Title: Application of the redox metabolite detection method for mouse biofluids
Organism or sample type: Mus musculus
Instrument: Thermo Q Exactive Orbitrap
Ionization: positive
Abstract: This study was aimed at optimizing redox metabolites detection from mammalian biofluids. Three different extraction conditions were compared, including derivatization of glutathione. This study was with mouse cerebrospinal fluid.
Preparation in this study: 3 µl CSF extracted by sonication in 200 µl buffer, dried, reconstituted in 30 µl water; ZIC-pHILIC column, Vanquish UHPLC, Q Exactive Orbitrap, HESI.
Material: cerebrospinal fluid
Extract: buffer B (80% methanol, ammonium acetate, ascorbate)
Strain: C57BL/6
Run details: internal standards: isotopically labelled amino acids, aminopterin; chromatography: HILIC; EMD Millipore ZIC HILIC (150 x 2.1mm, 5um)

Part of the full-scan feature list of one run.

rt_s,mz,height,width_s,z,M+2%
29,616.477,3.6e4,29,-,-
29,208.191,2.5e4,18,-,-
31,116.016,3.0e4,23,-,-
31,111.117,2.7e4,12,-,-
31,103.956,2.3e4,14,-,-
32,300.169,8.0e4,50,-,-
32,410.186,3.8e4,101,-,-
32,422.338,3.3e4,11,-,-
32,296.243,3.2e4,94,-,-
32,405.299,2.8e4,72,-,-
32,180.159,2.8e4,42,-,-
32,139.018,2.5e4,11,-,-
32,205.137,2.4e4,6,-,-
32,139.087,2.4e4,15,-,-
32,376.059,2.2e4,12,-,-
34,400.305,3.6e4,104,-,-
34,344.892,3.6e4,74,-,-
34,135.080,2.9e4,6,-,-
34,332.005,2.1e4,14,-,-
36,75.102,6.4e4,6,-,-
36,556.441,4.2e4,66,-,-
36,892.829,3.1e4,42,-,-
37,79.021,3.2e4,75,-,-
37,148.060,3.1e4,9,-,-
37,384.310,3.0e4,24,-,-
37,741.678,3.0e4,9,-,-
37,211.169,2.8e4,27,-,-
40,123.117,3.3e4,104,-,-
40,143.107,3.3e4,48,-,-
40,109.101,3.2e4,20,-,-
40,332.999,2.7e4,8,-,-
42,74.104,7.4e4,29,-,-
42,445.119,3.1e4,12,-,-
42,124.039,3.0e4,18,-,-
42,111.055,2.7e4,12,-,-
42,144.065,2.6e4,14,-,-
43,657.584,3.6e4,15,-,-
43,151.012,3.5e4,27,-,-
43,183.101,3.0e4,17,-,-
43,304.899,2.7e4,17,-,-
